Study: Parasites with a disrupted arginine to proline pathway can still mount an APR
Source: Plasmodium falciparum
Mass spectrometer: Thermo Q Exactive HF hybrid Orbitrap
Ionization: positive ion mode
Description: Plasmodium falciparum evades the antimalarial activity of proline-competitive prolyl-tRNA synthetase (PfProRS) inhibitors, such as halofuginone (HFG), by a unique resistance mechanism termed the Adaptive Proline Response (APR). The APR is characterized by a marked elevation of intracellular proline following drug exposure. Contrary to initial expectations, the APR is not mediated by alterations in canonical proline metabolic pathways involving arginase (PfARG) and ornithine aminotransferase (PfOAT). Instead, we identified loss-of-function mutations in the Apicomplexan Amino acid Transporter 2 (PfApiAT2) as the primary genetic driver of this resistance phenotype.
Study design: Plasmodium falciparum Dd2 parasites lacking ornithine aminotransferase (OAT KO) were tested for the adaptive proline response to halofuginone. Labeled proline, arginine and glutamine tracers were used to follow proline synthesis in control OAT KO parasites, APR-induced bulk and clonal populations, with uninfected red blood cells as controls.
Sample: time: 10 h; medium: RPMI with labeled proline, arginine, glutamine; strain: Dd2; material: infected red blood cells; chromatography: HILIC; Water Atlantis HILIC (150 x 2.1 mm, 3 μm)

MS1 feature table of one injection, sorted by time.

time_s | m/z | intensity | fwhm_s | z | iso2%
526 | 102.128 | 9.1e5 | 2 | - | -
526 | 130.159 | 6.7e5 | 2 | - | -
526 | 202.144 | 2.3e6 | 5 | 1 | 1
526 | 129.066 | 5.9e5 | 1 | - | -
526 | 173.136 | 4.6e5 | 2 | - | -
526 | 153.033 | 4.4e5 | 2 | - | -
526 | 118.086 | 9.8e5 | 4 | - | -
527 | 117.068 | 4.2e5 | 5 | - | -
527 | 100.075 | 3.0e6 | 1 | - | -
527 | 128.019 | 1.2e6 | 3 | - | -
527 | 124.087 | 1.1e6 | 2 | - | -
527 | 144.982 | 8.4e5 | 2 | - | -
528 | 158.027 | 1.6e6 | 5 | - | -
528 | 110.009 | 2.3e6 | 3 | - | -
528 | 210.089 | 6.5e5 | 26 | - | -
528 | 128.019 | 1.2e6 | 3 | - | -
528 | 221.170 | 1.0e6 | 4 | 1 | -
528 | 102.128 | 8.7e5 | 2 | - | -
528 | 214.085 | 5.0e5 | 2 | - | -
528 | 90.977 | 9.2e5 | 1 | - | -
528 | 146.165 | 8.3e5 | 1 | - | -
528 | 226.951 | 6.6e5 | 1 | - | -
529 | 74.096 | 3.3e6 | 2 | - | -
529 | 160.133 | 3.2e6 | 2 | - | -
529 | 110.009 | 2.2e6 | 2 | - | -
529 | 124.087 | 1.1e6 | 2 | - | -
529 | 247.166 | 2.7e6 | 15 | - | -
529 | 158.027 | 1.1e6 | 2 | - | -
530 | 100.076 | 3.1e6 | 5 | - | -
530 | 242.079 | 2.7e6 | 1 | - | -
530 | 166.053 | 7.3e5 | 6 | 1 | 4
530 | 146.980 | 4.3e5 | 27 | - | -
530 | 85.028 | 1.8e6 | 1 | - | -
530 | 198.053 | 1.2e6 | 5 | - | -
530 | 102.128 | 9.8e5 | 4 | - | -
531 | 158.027 | 1.7e6 | 4 | - | -
531 | 243.082 | 5.5e5 | 4 | - | -
531 | 195.088 | 5.2e5 | 58 | 1 | -
531 | 226.105 | 3.1e6 | 2 | - | -
531 | 183.005 | 7.7e5 | 5 | - | -
532 | 85.028 | 2.8e6 | 2 | - | -
532 | 205.120 | 1.8e6 | 4 | - | -
532 | 167.031 | 5.6e5 | 4 | 1 | -
532 | 226.105 | 3.1e6 | 3 | - | -
532 | 110.009 | 2.4e6 | 5 | 1 | -
532 | 163.133 | 4.4e5 | 38 | - | -
532 | 145.049 | 7.2e5 | 4 | 1 | -
532 | 85.028 | 2.7e6 | 2 | - | -
533 | 151.035 | 3.9e6 | 1 | - | -
533 | 132.077 | 3.0e6 | 3 | - | -
533 | 172.133 | 1.7e6 | 3 | - | -
533 | 128.019 | 9.7e5 | 3 | - | -
533 | 196.170 | 3.3e6 | 15 | - | -
533 | 125.986 | 1.4e6 | 2 | - | -
533 | 300.120 | 1.2e6 | 4 | - | -
533 | 130.159 | 7.2e5 | 8 | - | -
534 | 151.035 | 4.0e6 | 4 | - | -
534 | 74.096 | 3.3e6 | 5 | - | -
534 | 204.118 | 1.4e6 | 2 | - | -
534 | 118.065 | 6.3e5 | 14 | - | -
534 | 100.076 | 3.1e6 | 2 | - | -
534 | 231.116 | 7.8e5 | 71 | - | -
534 | 158.027 | 1.5e6 | 3 | - | -
534 | 167.013 | 1.0e6 | 2 | - | -
534 | 141.000 | 7.0e5 | 15 | 1 | -
534 | 170.033 | 4.3e5 | 5 | - | -
535 | 158.027 | 1.5e6 | 1 | - | -
535 | 230.113 | 9.5e5 | 2 | - | -
535 | 102.128 | 1.0e6 | 2 | - | -
535 | 156.042 | 6.8e5 | 10 | - | -
535 | 110.009 | 1.6e6 | 3 | - | -
535 | 118.086 | 1.4e6 | 8 | - | -
535 | 172.133 | 1.1e6 | 13 | - | -
536 | 230.113 | 8.8e5 | 3 | - | -
536 | 104.107 | 3.7e6 | 2 | - | -
537 | 87.044 | 6.2e5 | 3 | - | -
537 | 184.073 | 6.1e5 | 3 | - | -
537 | 102.128 | 9.4e5 | 3 | - | -
537 | 144.982 | 8.8e5 | 10 | - | -
537 | 130.159 | 7.7e5 | 19 | - | -
537 | 168.099 | 6.5e5 | 4 | - | -
538 | 156.042 | 1.1e6 | 3 | - | -
538 | 104.107 | 3.3e6 | 2 | - | -
538 | 196.170 | 2.5e6 | 1 | - | -
538 | 141.000 | 7.4e5 | 10 | - | -
538 | 147.114 | 6.7e5 | 2 | - | -
539 | 151.035 | 2.5e6 | 2 | - | -
539 | 203.139 | 4.9e5 | 4 | - | -
539 | 158.027 | 2.0e6 | 3 | - | -
539 | 216.085 | 1.3e6 | 20 | - | -
540 | 146.121 | 7.6e5 | 2 | - | -
540 | 74.096 | 3.1e6 | 3 | - | -
540 | 104.107 | 2.7e6 | 2 | - | -
540 | 156.042 | 2.4e6 | 2 | - | -
540 | 200.128 | 6.5e5 | 5 | 1 | -
540 | 74.096 | 2.8e6 | 2 | - | -
540 | 189.131 | 1.8e6 | 2 | - | -
541 | 226.084 | 5.4e5 | 4 | - | -
542 | 156.042 | 3.6e6 | 2 | - | -
542 | 84.960 | 3.4e6 | 7 | - | -
